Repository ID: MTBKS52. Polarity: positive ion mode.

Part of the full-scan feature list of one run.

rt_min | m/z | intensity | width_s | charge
3.59 | 111.520 | 5.1e0 | 6 | -
3.61 | 597.146 | 1.4e1 | 5 | -
3.61 | 619.115 | 8.1e0 | 4 | -
3.61 | 403.222 | 3.0e0 | 5 | -
3.62 | 587.332 | 5.1e0 | 3 | -
3.63 | 115.968 | 1.3e1 | 4 | -
3.63 | 145.932 | 1.2e1 | 5 | -
3.64 | 130.164 | 1.4e1 | 4 | -
3.64 | 100.508 | 8.1e0 | 4 | -
3.65 | 158.003 | 1.3e1 | 5 | -
3.66 | 111.020 | 3.2e1 | 12 | -
3.66 | 110.017 | 1.2e1 | 7 | -
3.67 | 450.108 | 2.1e1 | 3 | -
3.67 | 459.175 | 2.0e0 | 5 | -
3.68 | 169.978 | 1.1e1 | 3 | -
3.68 | 140.970 | 3.0e0 | 4 | -
3.69 | 143.963 | 1.1e1 | 4 | -
3.69 | 429.196 | 2.0e0 | 5 | -
3.70 | 154.998 | 1.6e1 | 8 | -
3.70 | 359.228 | 8.1e0 | 5 | -
3.70 | 153.957 | 3.0e0 | 4 | -
3.70 | 773.217 | 3.1e1 | 2 | -
3.70 | 221.082 | 6.1e0 | 3 | -
3.70 | 199.986 | 4.1e0 | 5 | -
3.71 | 158.008 | 1.7e1 | 3 | -
3.71 | 130.010 | 1.0e1 | 5 | -
3.72 | 186.959 | 3.4e1 | 9 | -
3.72 | 203.971 | 8.1e0 | 4 | -
3.72 | 149.029 | 5.6e0 | 6 | -
3.73 | 143.957 | 1.0e1 | 7 | -
3.75 | 142.973 | 5.1e0 | 4 | -
3.76 | 114.975 | 9.4e0 | 4 | -
3.76 | 102.091 | 9.1e0 | 8 | -
3.77 | 112.516 | 3.0e0 | 6 | -
3.78 | 743.207 | 2.7e1 | 3 | -
3.79 | 111.020 | 2.5e1 | 8 | -
3.79 | 139.965 | 4.6e0 | 3 | -
3.81 | 597.161 | 3.1e1 | 4 | -
3.81 | 110.023 | 7.0e0 | 3 | -
3.81 | 635.076 | 3.2e1 | 4 | -
3.82 | 149.955 | 6.1e0 | 4 | -
3.83 | 111.981 | 1.6e1 | 2 | -
3.85 | 339.552 | 1.4e1 | 4 | -
3.85 | 607.087 | 1.1e1 | 4 | -
3.85 | 633.055 | 1.0e1 | 2 | -
3.86 | 1216.237 | 2.8e1 | 3 | -
3.86 | 636.074 | 1.5e1 | 3 | -
3.86 | 158.007 | 1.5e1 | 10 | -
3.86 | 610.119 | 9.1e0 | 4 | -
3.86 | 564.150 | 3.4e1 | 4 | -
3.86 | 574.052 | 8.5e0 | 4 | -
3.86 | 302.207 | 8.1e0 | 4 | -
3.87 | 1200.226 | 1.3e1 | 3 | -
3.88 | 618.062 | 3.6e1 | 3 | -
3.88 | 112.017 | 1.0e1 | 4 | -
3.88 | 304.006 | 9.1e0 | 3 | -
3.90 | 143.957 | 7.1e0 | 7 | -
3.91 | 102.033 | 3.0e0 | 4 | -
3.92 | 969.660 | 1.8e1 | 3 | -
3.92 | 1785.457 | 1.1e1 | 2 | -
3.92 | 333.046 | 2.9e1 | 4 | -
3.92 | 115.961 | 5.1e0 | 4 | -
3.92 | 677.119 | 5.1e0 | 3 | -
3.93 | 447.091 | 2.2e1 | 4 | -
3.93 | 611.524 | 2.2e1 | 2 | -
3.93 | 637.618 | 1.1e1 | 4 | -
3.94 | 112.956 | 6.1e0 | 7 | -
3.94 | 131.972 | 3.0e0 | 4 | -
3.95 | 566.171 | 3.4e1 | 3 | -
3.96 | 143.964 | 9.1e0 | 5 | -
3.97 | 640.277 | 3.1e1 | 2 | -
3.97 | 102.020 | 6.1e0 | 6 | -
3.97 | 186.962 | 3.3e1 | 12 | -
3.97 | 115.966 | 1.3e1 | 8 | -
4.00 | 102.087 | 6.1e0 | 4 | -
4.01 | 111.984 | 1.2e1 | 5 | -
4.02 | 110.020 | 1.4e1 | 7 | -
4.03 | 111.022 | 2.8e1 | 10 | -
4.03 | 388.053 | 1.3e1 | 2 | -
4.03 | 110.018 | 1.5e1 | 15 | -
4.03 | 100.507 | 5.1e0 | 5 | -
4.04 | 433.112 | 1.3e1 | 3 | -
4.04 | 417.253 | 6.1e0 | 6 | -
4.05 | 112.015 | 1.7e1 | 4 | -
4.06 | 142.969 | 7.1e0 | 5 | -
4.07 | 102.013 | 6.1e0 | 5 | -
4.08 | 436.020 | 3.5e1 | 3 | -
4.08 | 422.067 | 1.1e1 | 4 | -
4.09 | 111.521 | 4.1e0 | 8 | -
4.10 | 322.179 | 2.3e1 | 3 | -
4.12 | 182.991 | 8.1e0 | 2 | -
4.12 | 202.944 | 4.1e0 | 3 | -
4.13 | 156.972 | 8.1e0 | 4 | -
4.13 | 169.050 | 7.1e0 | 3 | -
4.14 | 528.046 | 9.1e0 | 3 | -
4.15 | 1693.443 | 1.8e1 | 3 | -
4.15 | 182.966 | 7.6e0 | 6 | -
4.15 | 143.966 | 7.1e0 | 4 | -
4.16 | 665.084 | 2.7e1 | 4 | -
4.16 | 655.087 | 6.1e0 | 3 | -
